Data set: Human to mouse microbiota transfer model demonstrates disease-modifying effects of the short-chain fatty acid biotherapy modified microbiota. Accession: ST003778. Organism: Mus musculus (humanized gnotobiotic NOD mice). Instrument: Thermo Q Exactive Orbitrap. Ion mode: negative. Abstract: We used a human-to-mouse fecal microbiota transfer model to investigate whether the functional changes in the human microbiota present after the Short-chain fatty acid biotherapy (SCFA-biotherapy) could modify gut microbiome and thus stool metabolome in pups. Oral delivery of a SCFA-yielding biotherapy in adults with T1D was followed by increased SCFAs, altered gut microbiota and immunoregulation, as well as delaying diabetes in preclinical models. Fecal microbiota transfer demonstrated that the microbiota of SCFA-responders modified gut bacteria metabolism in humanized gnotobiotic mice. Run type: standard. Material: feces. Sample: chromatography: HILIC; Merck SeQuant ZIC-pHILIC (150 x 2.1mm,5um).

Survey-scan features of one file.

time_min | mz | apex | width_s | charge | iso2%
12.40 | 100.9795 | 5.4e4 | 15 | - | -
12.40 | 462.8449 | 3.8e4 | 6 | - | -
12.43 | 106.0409 | 5.7e4 | 9 | - | -
12.43 | 668.7671 | 3.7e4 | 26 | - | -
12.45 | 704.7561 | 4.3e4 | 30 | - | -
12.45 | 630.7854 | 3.6e4 | 20 | - | -
12.46 | 618.7965 | 3.9e4 | 9 | - | -
12.46 | 241.2175 | 3.1e4 | 18 | - | -
12.48 | 173.0818 | 9.7e4 | 13 | - | -
12.48 | 673.7629 | 4.1e4 | 21 | - | -
12.48 | 723.7378 | 3.2e4 | 24 | - | -
12.49 | 902.6823 | 3.6e4 | 26 | - | -
12.49 | 190.9436 | 3.5e4 | 14 | - | -
12.51 | 620.7822 | 5.0e4 | 49 | - | -
12.51 | 826.7232 | 3.8e4 | 21 | - | -
12.51 | 504.8586 | 3.6e4 | 5 | - | -
12.51 | 724.7612 | 3.5e4 | 16 | - | -
12.51 | 295.4054 | 3.4e4 | 57 | - | -
12.52 | 749.7545 | 3.7e4 | 8 | - | -
12.52 | 715.4715 | 3.6e4 | 62 | - | -
12.52 | 931.6885 | 3.6e4 | 61 | - | -
12.52 | 329.0879 | 3.2e4 | 4 | - | -
12.54 | 348.3873 | 7.7e4 | 66 | - | -
12.54 | 229.9351 | 5.3e4 | 143 | - | -
12.54 | 780.7500 | 3.4e4 | 12 | - | -
12.54 | 760.7460 | 3.1e4 | 26 | - | -
12.56 | 1014.6690 | 8.3e4 | 133 | - | -
12.56 | 280.9041 | 3.4e4 | 24 | - | -
12.57 | 345.3787 | 7.6e4 | 68 | - | -
12.57 | 352.0832 | 3.7e4 | 15 | - | -
12.57 | 955.6623 | 3.3e4 | 10 | - | -
12.59 | 320.9023 | 3.9e4 | 12 | - | -
12.59 | 247.9186 | 3.4e4 | 9 | - | -
12.59 | 925.6895 | 3.3e4 | 8 | - | -
12.60 | 693.7648 | 6.7e4 | 21 | - | -
12.60 | 185.9713 | 6.7e4 | 89 | - | -
12.60 | 765.7248 | 5.6e4 | 67 | - | -
12.60 | 696.7744 | 5.3e4 | 11 | - | -
12.62 | 545.8122 | 1.0e5 | 18 | - | -
12.62 | 100.9800 | 4.3e4 | 8 | - | -
12.62 | 757.7386 | 3.8e4 | 52 | - | -
12.62 | 714.7499 | 3.7e4 | 31 | - | -
12.63 | 776.7207 | 4.0e4 | 16 | - | -
12.63 | 489.8209 | 3.4e4 | 11 | - | -
12.63 | 248.8950 | 3.2e4 | 71 | - | -
12.65 | 682.7677 | 7.9e4 | 69 | - | -
12.65 | 365.3748 | 6.4e4 | 30 | - | -
12.65 | 428.8596 | 6.0e4 | 9 | - | -
12.65 | 441.8632 | 3.7e4 | 86 | - | -
12.65 | 357.3856 | 3.4e4 | 32 | - | -
12.65 | 820.7142 | 3.2e4 | 10 | - | -
12.67 | 617.7738 | 4.9e4 | 102 | - | -
12.67 | 537.8281 | 3.8e4 | 76 | - | -
12.67 | 716.7539 | 3.4e4 | 13 | - | -
12.67 | 807.7126 | 3.1e4 | 9 | - | -
12.68 | 101.9888 | 1.0e5 | 227 | - | -
12.68 | 788.7312 | 6.1e4 | 58 | - | -
12.68 | 799.7292 | 5.0e4 | 40 | - | -
12.68 | 752.7388 | 3.5e4 | 13 | - | -
12.70 | 180.9261 | 9.8e4 | 229 | - | -
12.70 | 874.6918 | 5.0e4 | 46 | - | -
12.70 | 1098.6462 | 4.5e4 | 50 | - | -
12.70 | 826.7226 | 4.3e4 | 19 | - | -
12.70 | 373.8575 | 3.5e4 | 18 | - | -
12.70 | 168.9730 | 3.4e4 | 74 | - | -
12.70 | 396.8583 | 3.3e4 | 12 | - | -
12.70 | 557.3061 | 3.1e4 | 5 | - | -
12.71 | 118.9516 | 7.4e4 | 164 | - | -
12.71 | 146.9794 | 6.5e4 | 132 | - | -
12.71 | 821.7138 | 6.0e4 | 42 | - | -
12.71 | 825.7263 | 4.7e4 | 57 | - | -
12.73 | 665.7773 | 9.4e4 | 81 | - | -
12.73 | 587.8019 | 6.7e4 | 38 | - | -
12.73 | 481.8416 | 6.3e4 | 44 | - | -
12.73 | 511.8102 | 5.2e4 | 45 | - | -
12.73 | 504.8584 | 3.3e4 | 8 | - | -
12.73 | 475.8165 | 3.1e4 | 17 | - | -
12.74 | 458.8282 | 1.1e5 | 173 | - | -
12.74 | 228.9558 | 7.7e4 | 157 | - | -
12.74 | 946.6594 | 6.6e4 | 57 | - | -
12.74 | 292.9118 | 4.9e4 | 16 | - | -
12.74 | 512.8228 | 4.1e4 | 11 | - | -
12.74 | 567.8015 | 3.3e4 | 18 | - | -
12.76 | 96.9881 | 8.4e4 | 142 | - | -
12.76 | 144.9708 | 6.7e4 | 9 | - | -
12.76 | 473.8581 | 5.7e4 | 46 | - | -
12.76 | 852.7089 | 4.2e4 | 22 | - | -
12.76 | 724.7644 | 3.8e4 | 13 | - | -
12.76 | 144.9550 | 3.3e4 | 21 | - | -
12.78 | 145.9786 | 9.5e4 | 189 | - | -
12.78 | 462.8697 | 6.4e4 | 26 | - | -
12.78 | 791.7391 | 5.6e4 | 51 | - | -
12.78 | 785.7226 | 5.3e4 | 58 | - | -
12.78 | 771.7383 | 5.1e4 | 29 | - | -
12.78 | 186.9721 | 4.0e4 | 75 | - | -
12.78 | 246.9421 | 3.9e4 | 202 | - | -
12.78 | 614.8014 | 3.6e4 | 9 | - | -
12.78 | 980.6607 | 3.3e4 | 15 | - | -
12.78 | 337.8876 | 3.1e4 | 11 | - | -
12.79 | 662.7699 | 1.3e5 | 85 | - | -
12.79 | 431.8676 | 7.7e4 | 20 | - | -
12.79 | 738.7576 | 7.2e4 | 30 | - | -
12.79 | 453.8502 | 6.3e4 | 38 | - | -
12.79 | 295.9066 | 5.4e4 | 50 | - | -
12.79 | 337.3899 | 3.3e4 | 47 | - | -
12.79 | 660.7966 | 3.3e4 | 24 | - | -
12.79 | 208.9345 | 3.2e4 | 10 | - | -
12.79 | 384.8741 | 3.0e4 | 16 | - | -
12.81 | 559.8139 | 1.1e5 | 51 | - | -
12.81 | 526.8337 | 6.2e4 | 90 | - | -
12.81 | 844.7225 | 4.0e4 | 37 | - | -
12.81 | 749.7541 | 3.5e4 | 9 | - | -
12.81 | 139.0070 | 3.4e4 | 13 | - | -
12.81 | 420.8753 | 3.3e4 | 9 | - | -
12.82 | 704.7566 | 7.0e4 | 37 | - | -
12.82 | 100.9786 | 6.4e4 | 30 | - | -
12.82 | 654.7841 | 6.2e4 | 45 | - | -
12.82 | 810.7199 | 4.1e4 | 29 | - | -
12.82 | 129.0192 | 3.6e4 | 26 | - | -
12.82 | 774.7321 | 3.5e4 | 29 | - | -
12.84 | 378.8868 | 1.4e5 | 184 | - | -
12.84 | 451.8431 | 4.0e4 | 17 | - | -
12.84 | 158.9442 | 3.9e4 | 106 | - | -
12.84 | 167.9607 | 3.9e4 | 81 | - | -
12.84 | 325.9040 | 3.7e4 | 53 | - | -
12.84 | 557.3062 | 3.3e4 | 4 | - | -
12.84 | 813.7241 | 3.0e4 | 6 | - | -
12.85 | 746.7461 | 6.7e4 | 32 | - | -
12.85 | 679.7603 | 6.1e4 | 63 | - | -
12.85 | 670.7562 | 4.5e4 | 38 | - | -
12.85 | 694.7609 | 4.5e4 | 35 | - | -
12.85 | 726.7493 | 4.3e4 | 4 | - | -
12.85 | 752.7376 | 4.2e4 | 18 | - | -
12.85 | 98.0246 | 3.5e4 | 12 | - | -
12.85 | 292.8968 | 3.3e4 | 22 | - | -
12.87 | 579.8120 | 9.2e4 | 67 | - | -
12.87 | 908.7049 | 8.6e4 | 89 | - | -
12.87 | 568.8307 | 7.1e4 | 17 | - | -
12.87 | 515.8310 | 4.8e4 | 42 | - | -
12.87 | 1008.6477 | 4.6e4 | 46 | - | -
12.87 | 886.7184 | 3.6e4 | 13 | - | -
12.87 | 696.7728 | 3.6e4 | 9 | - | -
12.89 | 609.7874 | 1.3e5 | 63 | - | -
12.89 | 573.7935 | 8.9e4 | 116 | - | -
12.89 | 226.8011 | 7.5e4 | 19 | - | -
12.89 | 392.8544 | 5.5e4 | 24 | - | -
12.89 | 970.6784 | 4.5e4 | 29 | - | -
12.89 | 838.7065 | 4.1e4 | 76 | - | -
12.89 | 215.8376 | 4.0e4 | 17 | - | -
12.89 | 891.6873 | 3.5e4 | 12 | - | -
12.89 | 610.2880 | 3.3e4 | 18 | - | -
12.90 | 576.8025 | 1.3e5 | 76 | - | -
12.90 | 224.8033 | 8.7e4 | 20 | - | -
12.90 | 735.7494 | 7.5e4 | 62 | - | -
12.90 | 601.8004 | 5.9e4 | 47 | - | -
12.90 | 880.6925 | 4.3e4 | 31 | - | -
12.90 | 702.7853 | 3.4e4 | 9 | - | -
12.90 | 777.7384 | 3.2e4 | 23 | - | -
12.90 | 964.6620 | 3.2e4 | 14 | - | -
12.92 | 632.7943 | 5.9e4 | 68 | - | -
12.92 | 871.6872 | 4.5e4 | 17 | - | -
12.92 | 398.8618 | 4.0e4 | 81 | - | -
12.92 | 905.6893 | 3.5e4 | 18 | - | -
12.92 | 723.7393 | 3.5e4 | 5 | - | -
12.92 | 902.6796 | 3.3e4 | 16 | - | -
12.92 | 139.0070 | 3.0e4 | 44 | - | -
12.93 | 368.3833 | 7.5e4 | 70 | - | -
12.93 | 579.2399 | 3.3e4 | 15 | - | -
12.95 | 303.9026 | 1.2e5 | 149 | - | -
12.95 | 715.7517 | 9.1e4 | 54 | - | -
12.95 | 314.9000 | 8.6e4 | 59 | - | -
12.95 | 144.9708 | 5.8e4 | 10 | - | -
12.95 | 849.7048 | 3.6e4 | 10 | - | -
12.95 | 337.8878 | 3.1e4 | 10 | - | -
12.97 | 629.7855 | 9.4e4 | 79 | - | -
12.97 | 818.7074 | 9.0e4 | 72 | - | -
12.97 | 598.7936 | 7.4e4 | 68 | - | -
12.97 | 768.7313 | 7.3e4 | 53 | - | -
12.97 | 534.8224 | 6.6e4 | 46 | - | -
12.97 | 135.0299 | 4.7e4 | 16 | - | -
12.97 | 1030.6376 | 4.4e4 | 50 | - | -
12.97 | 656.7518 | 3.7e4 | 18 | - | -
12.97 | 897.6996 | 3.7e4 | 7 | - | -
12.97 | 369.8524 | 3.6e4 | 6 | - | -
12.97 | 864.7202 | 3.4e4 | 13 | - | -
12.97 | 202.9185 | 3.3e4 | 11 | - | -
12.97 | 936.6755 | 3.2e4 | 14 | - | -
12.98 | 164.0716 | 1.1e5 | 204 | - | -
12.98 | 189.9427 | 5.3e4 | 138 | - | -
12.98 | 621.8067 | 4.4e4 | 36 | - | -
12.98 | 714.7484 | 3.9e4 | 8 | - | -
12.98 | 709.7339 | 3.8e4 | 11 | - | -
12.98 | 468.8285 | 3.5e4 | 16 | - | -
12.98 | 597.3857 | 3.4e4 | 45 | - | -
12.98 | 663.2709 | 3.3e4 | 8 | - | -
12.98 | 420.8739 | 3.2e4 | 10 | - | -
13.00 | 401.8706 | 1.3e5 | 167 | 1 | -
13.00 | 409.8666 | 9.6e4 | 79 | - | -
13.00 | 345.8790 | 4.3e4 | 87 | - | -
13.00 | 947.6730 | 4.1e4 | 46 | - | -
13.00 | 668.7665 | 4.1e4 | 27 | - | -
13.00 | 140.9336 | 3.8e4 | 110 | - | -
13.00 | 524.3216 | 3.1e4 | 16 | - | -
13.00 | 749.7558 | 3.0e4 | 12 | - | -
13.03 | 651.7763 | 9.6e4 | 23 | - | -
13.03 | 462.8451 | 4.9e4 | 42 | - | -
13.03 | 504.3249 | 3.7e4 | 68 | 2 | -
13.03 | 621.7953 | 3.6e4 | 10 | - | -
13.03 | 630.7845 | 3.5e4 | 11 | - | -
13.04 | 356.8845 | 1.1e5 | 108 | - | -
13.04 | 690.7553 | 6.6e4 | 92 | - | -
13.04 | 564.7917 | 6.3e4 | 102 | - | -
13.04 | 841.7119 | 5.7e4 | 28 | - | -
13.04 | 100.9787 | 5.7e4 | 37 | - | -
13.04 | 524.8269 | 4.2e4 | 70 | - | -
13.04 | 771.7360 | 4.0e4 | 28 | - | -
13.04 | 860.6946 | 4.0e4 | 21 | - | -
13.06 | 442.8532 | 7.0e4 | 63 | - | -
13.06 | 977.6522 | 4.3e4 | 10 | - | -
13.06 | 671.7802 | 3.8e4 | 38 | - | -
13.06 | 877.6957 | 3.0e4 | 6 | - | -
13.08 | 102.9898 | 8.2e4 | 163 | - | -
13.08 | 626.7770 | 7.2e4 | 36 | - | -
13.08 | 724.7527 | 4.0e4 | 7 | - | -
13.08 | 660.7968 | 3.1e4 | 10 | - | -
13.08 | 384.8738 | 3.0e4 | 11 | - | -
13.08 | 390.3736 | 3.0e4 | 26 | - | -
13.09 | 685.7756 | 6.7e4 | 65 | - | -
13.09 | 191.0560 | 5.3e4 | 16 | - | -
13.09 | 507.8347 | 4.1e4 | 101 | - | -
13.09 | 138.9703 | 3.2e4 | 30 | - | -
13.11 | 336.8886 | 1.2e5 | 74 | - | -
13.11 | 707.7631 | 5.3e4 | 12 | - | -
13.12 | 180.0666 | 3.1e4 | 14 | - | -
13.14 | 659.7611 | 7.8e4 | 68 | - | -
13.14 | 714.7471 | 4.0e4 | 12 | - | -
13.14 | 568.8194 | 3.7e4 | 5 | - | -
13.16 | 584.7927 | 6.6e4 | 43 | - | -
13.16 | 858.6995 | 5.0e4 | 59 | - | -
13.16 | 852.7033 | 3.5e4 | 28 | - | -
13.16 | 304.9023 | 3.1e4 | 25 | - | -
13.17 | 810.7176 | 4.0e4 | 28 | - | -
13.17 | 1098.6460 | 3.9e4 | 27 | - | -
13.19 | 743.7375 | 6.2e4 | 66 | - | -
13.19 | 548.8175 | 6.2e4 | 25 | - | -
13.19 | 701.7494 | 5.0e4 | 62 | - | -
13.19 | 290.0292 | 3.9e4 | 25 | - | -
13.19 | 774.7360 | 3.8e4 | 8 | - | -
13.19 | 762.7153 | 3.1e4 | 19 | - | -
13.19 | 905.6920 | 3.1e4 | 8 | - | -
13.20 | 100.9923 | 7.6e4 | 109 | - | -
13.20 | 732.7415 | 5.7e4 | 50 | - | -
13.20 | 100.9738 | 5.3e4 | 37 | - | -
13.20 | 894.6933 | 4.8e4 | 7 | - | -
13.20 | 760.7441 | 4.8e4 | 17 | - | -
13.20 | 668.7735 | 3.0e4 | 10 | - | -
13.22 | 924.6722 | 1.2e5 | 63 | - | -
13.22 | 373.8836 | 5.7e4 | 23 | - | -
13.22 | 754.7314 | 4.6e4 | 46 | - | -
13.22 | 723.7364 | 3.2e4 | 30 | - | -
13.23 | 180.0301 | 7.6e4 | 14 | - | -
13.23 | 495.8356 | 7.1e4 | 69 | - | -
13.23 | 531.8090 | 6.8e4 | 38 | - | -
13.23 | 796.7188 | 5.1e4 | 91 | - | -
13.23 | 637.7734 | 5.0e4 | 27 | - | -
13.23 | 618.8007 | 4.3e4 | 27 | - | -
13.23 | 113.0244 | 3.5e4 | 60 | - | -
13.25 | 702.7861 | 4.2e4 | 12 | - | -
13.25 | 774.7274 | 3.6e4 | 22 | - | -
13.25 | 826.7267 | 3.1e4 | 10 | - | -
13.25 | 729.7345 | 3.1e4 | 24 | - | -
13.27 | 357.3854 | 3.7e4 | 53 | - | -
13.28 | 712.7431 | 1.0e5 | 80 | - | -
13.28 | 451.8441 | 3.9e4 | 30 | - | -
13.30 | 167.0349 | 4.8e4 | 15 | - | -
13.30 | 504.3245 | 3.6e4 | 10 | - | -
13.30 | 461.8374 | 3.4e4 | 16 | - | -
13.30 | 777.7377 | 3.0e4 | 9 | - | -
13.31 | 936.6762 | 3.0e4 | 7 | - | -
13.31 | 634.7640 | 3.0e4 | 15 | - | -
13.33 | 640.7825 | 6.4e4 | 56 | - | -
13.33 | 670.7559 | 4.7e4 | 74 | - | -
13.33 | 309.0761 | 4.3e4 | 8 | - | -
13.33 | 568.8280 | 4.3e4 | 35 | - | -
13.33 | 776.7154 | 3.3e4 | 12 | - | -
13.33 | 835.6979 | 3.3e4 | 15 | - | -
13.34 | 203.0560 | 1.4e5 | 13 | - | -
13.34 | 726.7423 | 3.8e4 | 22 | - | -
13.36 | 492.8297 | 1.1e5 | 114 | - | -
13.36 | 398.3605 | 7.3e4 | 20 | - | -
13.36 | 511.8100 | 5.7e4 | 94 | - | -
13.36 | 679.4995 | 3.0e4 | 10 | - | -
13.38 | 489.8220 | 4.9e4 | 45 | - | -
13.38 | 757.7366 | 4.4e4 | 22 | - | -
13.38 | 638.7705 | 3.5e4 | 8 | - | -
13.39 | 752.7327 | 5.1e4 | 20 | - | -
13.39 | 673.7615 | 3.6e4 | 7 | - | -
13.39 | 329.8823 | 3.5e4 | 29 | - | -
13.39 | 707.7603 | 3.0e4 | 10 | - | -
13.41 | 746.7462 | 4.9e4 | 16 | - | -
13.41 | 415.8467 | 3.8e4 | 41 | - | -
13.41 | 724.7565 | 3.4e4 | 13 | - | -
13.42 | 100.9784 | 6.6e4 | 16 | - | -
13.42 | 565.8035 | 4.5e4 | 32 | - | -
13.42 | 202.9186 | 4.0e4 | 25 | - | -
13.42 | 860.6967 | 3.8e4 | 14 | - | -
13.42 | 660.7955 | 3.5e4 | 9 | - | -
13.44 | 103.9988 | 1.4e5 | 539 | - | -
13.44 | 553.7971 | 1.1e5 | 116 | - | -
13.44 | 246.8976 | 7.3e4 | 221 | - | -
13.44 | 286.8906 | 6.0e4 | 113 | - | -
13.44 | 280.9041 | 4.6e4 | 26 | - | -
13.44 | 696.7712 | 4.1e4 | 46 | - | -
13.44 | 383.8577 | 3.6e4 | 22 | - | -
13.44 | 187.0611 | 3.4e4 | 78 | - | -
13.46 | 648.7675 | 6.3e4 | 38 | - | -
13.46 | 704.7551 | 4.6e4 | 15 | - | -
13.46 | 891.6851 | 3.7e4 | 33 | - | -
13.46 | 620.7804 | 3.6e4 | 9 | - | -
13.46 | 320.9019 | 3.6e4 | 51 | - | -
13.46 | 760.7442 | 3.6e4 | 9 | - | -
13.46 | 539.7955 | 3.2e4 | 17 | - | -
13.47 | 782.7133 | 4.6e4 | 11 | - | -
13.47 | 165.0544 | 4.2e4 | 14 | - | -
13.47 | 964.6614 | 3.9e4 | 23 | - | -
13.47 | 250.1448 | 3.9e4 | 30 | - | -
13.47 | 815.6974 | 3.2e4 | 8 | - | -
13.49 | 888.6765 | 3.6e4 | 20 | - | -
13.49 | 740.7292 | 3.0e4 | 19 | - | -
13.50 | 418.3568 | 6.3e4 | 6 | - | -
13.50 | 338.0485 | 3.7e4 | 18 | - | -
13.50 | 515.8305 | 3.6e4 | 11 | - | -
13.50 | 729.7352 | 3.5e4 | 9 | - | -
13.52 | 187.0223 | 4.5e4 | 9 | - | -
13.52 | 435.8449 | 3.6e4 | 20 | - | -
13.52 | 849.7008 | 3.6e4 | 17 | - | -
13.53 | 312.3932 | 4.0e4 | 9 | - | -
13.55 | 167.0447 | 6.1e4 | 15 | - | -
13.55 | 758.7524 | 3.0e4 | 17 | - | -
13.57 | 136.8627 | 8.7e4 | 360 | - | -
13.57 | 762.7136 | 3.1e4 | 13 | - | -
13.58 | 462.8455 | 4.1e4 | 38 | - | -
13.58 | 215.0552 | 3.6e4 | 28 | - | -
13.58 | 119.0501 | 3.3e4 | 149 | - | -
13.60 | 148.0403 | 4.1e4 | 109 | - | -
13.61 | 229.0482 | 1.0e5 | 15 | - | -
13.61 | 100.9799 | 5.2e4 | 10 | - | -
13.61 | 430.9121 | 4.2e4 | 14 | - | -
13.61 | 256.0673 | 3.9e4 | 11 | - | -
13.61 | 231.0451 | 3.6e4 | 16 | - | -
13.61 | 502.8812 | 3.1e4 | 10 | - | -
13.61 | 417.9749 | 3.0e4 | 31 | - | -
13.63 | 357.9339 | 6.4e4 | 17 | - | -
13.63 | 100.9924 | 5.7e4 | 18 | - | -
13.63 | 277.0541 | 4.9e4 | 15 | - | -
13.63 | 402.9296 | 3.2e4 | 8 | - | -
13.63 | 428.8589 | 3.0e4 | 8 | - | -
13.64 | 410.9160 | 5.8e4 | 14 | - | -
13.64 | 399.9241 | 3.9e4 | 11 | - | -
13.64 | 237.0614 | 3.2e4 | 15 | - | -
13.64 | 608.8461 | 3.1e4 | 9 | - | -
13.66 | 387.1503 | 7.9e4 | 10 | - | -
13.66 | 175.0611 | 4.4e4 | 10 | - | -
13.66 | 452.9047 | 4.0e4 | 11 | - | -
13.66 | 162.0489 | 3.2e4 | 13 | - | -
13.68 | 463.8977 | 3.7e4 | 19 | - | -
13.68 | 788.7295 | 3.6e4 | 14 | - | -
13.68 | 455.9120 | 3.5e4 | 10 | - | -
13.68 | 980.6487 | 3.1e4 | 5 | - | -
13.69 | 143.0349 | 1.0e5 | 12 | - | -
13.69 | 440.8865 | 9.9e4 | 174 | - | -
13.69 | 185.0221 | 3.7e4 | 39 | - | -
13.71 | 100.9788 | 5.2e4 | 25 | - | -
13.72 | 149.0454 | 9.2e4 | 61 | - | -
13.72 | 142.0508 | 3.3e4 | 42 | - | -
13.74 | 505.8885 | 4.3e4 | 12 | - | -
13.74 | 534.8195 | 3.9e4 | 7 | - | -
13.76 | 100.9927 | 5.0e4 | 14 | - | -
13.77 | 280.8988 | 3.9e4 | 8 | - | -
13.77 | 665.7751 | 3.7e4 | 16 | - | -
13.77 | 757.7367 | 3.0e4 | 20 | - | -
13.79 | 292.3971 | 5.7e4 | 13 | - | -
13.79 | 701.7476 | 3.7e4 | 34 | - | -
13.79 | 762.7158 | 3.1e4 | 5 | - | -
13.79 | 212.0411 | 3.1e4 | 40 | - | -
13.80 | 768.7260 | 4.6e4 | 9 | - | -
13.80 | 601.8007 | 3.0e4 | 12 | - | -
13.82 | 520.8109 | 1.2e5 | 150 | 1 | -
13.82 | 373.8573 | 3.3e4 | 16 | - | -
13.82 | 398.8620 | 3.0e4 | 20 | - | -
13.83 | 100.9964 | 5.1e4 | 23 | - | -
13.83 | 709.7347 | 5.1e4 | 28 | - | -
13.83 | 796.7200 | 3.5e4 | 30 | - | -
13.83 | 645.7580 | 3.4e4 | 10 | - | -
13.83 | 1014.6660 | 3.1e4 | 12 | - | -
13.85 | 595.7837 | 5.5e4 | 28 | 1 | -
13.85 | 790.7026 | 3.4e4 | 8 | - | -
13.87 | 540.8083 | 8.9e4 | 244 | - | -
13.87 | 435.8452 | 4.3e4 | 9 | - | -
13.87 | 614.7648 | 3.6e4 | 14 | - | -
